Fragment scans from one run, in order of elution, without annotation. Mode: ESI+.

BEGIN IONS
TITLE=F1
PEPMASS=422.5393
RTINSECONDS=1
221.0321 18
203.0252 15
167.0223 29
149.0109 100
131.0007 47
END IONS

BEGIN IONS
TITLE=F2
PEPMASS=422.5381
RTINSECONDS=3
393.9735 13
277.0614 13
167.0236 37
149.0122 100
131.0005 77
END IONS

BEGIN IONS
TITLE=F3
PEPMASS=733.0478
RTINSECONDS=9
644.0112 79
641.0048 10
623.0327 27
622.0284 100
602.0242 13
386.0184 18
377.0172 47
167.0201 18
149.0105 33
131.0006 24
END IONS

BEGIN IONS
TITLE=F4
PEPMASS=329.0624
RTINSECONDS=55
164.9829 17
149.0601 100
139.0390 6
132.0457 5
105.0341 20
END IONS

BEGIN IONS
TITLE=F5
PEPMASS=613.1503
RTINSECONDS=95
335.0585 3
308.0857 11
307.0801 44
289.0697 5
263.0475 3
224.0613 2
223.0600 4
181.0491 16
169.0479 8
163.0387 4
140.0438 4
139.0382 100
END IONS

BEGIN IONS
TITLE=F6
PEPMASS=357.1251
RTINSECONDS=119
343.0893 3
241.0753 3
232.0704 3
196.0908 9
195.0879 100
167.0238 8
164.0417 9
163.0743 4
163.0371 33
149.0109 24
145.0292 5
138.0652 15
131.0011 20
117.0328 3
112.9906 3
100.9903 3
98.9762 3
END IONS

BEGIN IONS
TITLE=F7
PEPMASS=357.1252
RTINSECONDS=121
343.0939 4
325.0833 5
241.0745 4
196.0886 8
195.0861 100
181.0523 3
167.0208 7
163.0384 35
149.0116 23
145.0310 4
138.0653 9
135.0440 6
131.0012 20
END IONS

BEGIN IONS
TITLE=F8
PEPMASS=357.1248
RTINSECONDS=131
343.0942 3
325.0742 2
241.0775 2
196.0891 10
195.0876 100
167.0222 15
163.0386 19
150.0162 2
149.0112 23
138.0648 12
135.0406 3
131.0001 18
END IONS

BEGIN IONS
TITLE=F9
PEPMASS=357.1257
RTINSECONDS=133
343.0950 4
325.0828 3
196.0913 10
195.0875 100
167.0231 11
164.0431 5
163.0382 25
151.1003 2
149.0115 25
145.0277 5
138.0650 11
135.0437 3
134.9942 2
131.0000 20
END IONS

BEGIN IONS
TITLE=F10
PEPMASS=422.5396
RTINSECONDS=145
393.9672 17
167.0213 29
163.0404 23
149.0123 100
130.9995 81
112.9915 23
END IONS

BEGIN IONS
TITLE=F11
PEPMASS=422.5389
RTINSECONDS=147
413.9872 23
393.9714 30
221.0404 19
167.0242 25
149.0110 95
131.0012 100
END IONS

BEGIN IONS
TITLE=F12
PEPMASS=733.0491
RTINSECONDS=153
645.0107 9
644.0135 98
623.0311 12
622.0283 100
377.0191 30
167.0205 10
163.0352 10
153.0164 16
149.0123 33
131.0003 17
115.0373 8
END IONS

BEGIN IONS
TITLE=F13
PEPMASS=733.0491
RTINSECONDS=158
645.0121 15
644.0112 85
623.0336 17
622.0318 100
602.0225 16
377.0154 37
167.0249 16
153.0156 15
149.0108 25
131.0014 19
115.0333 9
END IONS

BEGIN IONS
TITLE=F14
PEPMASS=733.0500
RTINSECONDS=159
645.0073 11
644.0078 69
623.0381 14
622.0302 100
602.0225 12
549.1393 8
386.0223 12
377.0150 31
167.0243 10
153.0185 32
149.0110 36
139.0398 10
131.0024 24
115.0356 9
END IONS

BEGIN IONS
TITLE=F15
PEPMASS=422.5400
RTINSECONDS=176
393.9717 31
351.9615 23
253.0949 24
167.0229 55
151.0377 31
149.0114 100
139.0371 35
131.0011 88
END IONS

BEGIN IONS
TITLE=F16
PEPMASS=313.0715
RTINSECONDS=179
239.0407 5
167.0238 9
150.0626 5
149.0587 100
149.0072 16
139.0400 4
131.0002 11
105.0333 37
END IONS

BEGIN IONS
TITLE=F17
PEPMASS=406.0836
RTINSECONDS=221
395.0288 15
377.0192 15
365.0738 4
305.0555 6
304.0526 15
303.0499 100
287.0452 4
255.0370 6
237.0271 22
227.0205 5
219.0172 15
203.0215 7
201.0037 8
192.0442 4
163.0379 4
143.0004 4
131.0020 4
98.9748 5
END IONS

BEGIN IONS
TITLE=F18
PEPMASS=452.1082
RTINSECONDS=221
395.0245 8
383.0825 7
377.0201 10
365.0738 7
347.0666 6
325.0596 11
305.0518 5
304.0541 17
303.0491 100
261.0309 5
238.0299 4
237.0257 7
219.0177 14
203.0176 5
201.0071 9
189.0099 4
153.0264 5
143.0002 5
END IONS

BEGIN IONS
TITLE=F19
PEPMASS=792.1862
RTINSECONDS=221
494.1651 13
493.1535 100
492.1081 7
491.1052 14
383.0864 15
331.0941 13
329.0594 7
304.0537 17
303.0491 66
163.0387 6
153.0174 8
139.0372 9
END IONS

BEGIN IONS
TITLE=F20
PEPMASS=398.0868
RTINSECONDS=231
379.0336 21
361.0229 12
288.0597 29
287.0534 100
253.0365 5
237.0287 13
219.0167 20
201.0048 7
190.0205 6
177.0483 5
158.9956 5
153.0163 5
149.0588 7
98.9757 6
END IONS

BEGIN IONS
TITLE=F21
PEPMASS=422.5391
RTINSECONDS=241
263.0834 20
167.0316 24
153.0184 31
149.0121 100
139.0383 41
131.0015 85
112.9920 29
107.0490 82
END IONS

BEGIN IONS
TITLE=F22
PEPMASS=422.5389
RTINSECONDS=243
323.0630 36
249.0510 20
227.0239 25
167.0245 28
149.0133 100
139.0397 76
131.0004 74
107.0492 61
END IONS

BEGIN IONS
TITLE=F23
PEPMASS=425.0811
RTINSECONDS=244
257.0381 17
167.0673 18
167.0251 40
153.0191 49
149.0594 15
149.0126 58
139.0373 100
131.0021 90
107.0499 61
END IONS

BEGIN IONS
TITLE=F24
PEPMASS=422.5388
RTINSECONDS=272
393.9757 13
331.9556 13
307.9917 14
167.0232 59
149.0132 82
131.0018 100
112.9903 14
98.9768 15
END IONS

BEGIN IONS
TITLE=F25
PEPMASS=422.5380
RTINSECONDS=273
348.9975 11
311.9481 13
167.0208 23
149.0097 100
131.0000 80
112.9898 13
98.9764 13
END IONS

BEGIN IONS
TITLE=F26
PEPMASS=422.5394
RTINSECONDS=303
393.9732 17
221.0319 13
167.0201 35
149.0108 75
131.0011 100
112.9893 21
98.9756 12
END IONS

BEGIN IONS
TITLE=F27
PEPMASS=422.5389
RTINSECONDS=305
413.9723 17
393.9738 14
223.0480 17
168.0248 21
167.0222 47
149.0125 73
131.0018 100
112.9894 28
END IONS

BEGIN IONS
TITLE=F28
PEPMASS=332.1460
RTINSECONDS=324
150.0644 13
149.0590 100
149.0136 3
105.0328 25
END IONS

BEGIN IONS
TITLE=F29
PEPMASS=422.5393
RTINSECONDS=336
413.9812 17
393.9697 15
221.0347 13
167.0226 40
149.0115 100
131.0022 71
98.9747 15
END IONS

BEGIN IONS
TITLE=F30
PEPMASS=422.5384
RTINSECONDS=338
413.9772 17
393.9666 23
331.9506 11
311.9485 10
289.9500 11
167.0246 39
149.0119 100
131.0006 80
END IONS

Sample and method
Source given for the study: food metagenome
Mass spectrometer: maXis
Study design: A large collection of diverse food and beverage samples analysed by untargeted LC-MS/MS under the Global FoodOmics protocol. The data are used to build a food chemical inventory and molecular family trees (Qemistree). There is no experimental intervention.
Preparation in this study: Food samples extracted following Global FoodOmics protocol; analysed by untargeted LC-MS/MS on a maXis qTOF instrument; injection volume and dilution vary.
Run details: method: dilution 1x
Study: GFOP - subsets - Qemistree
Accession: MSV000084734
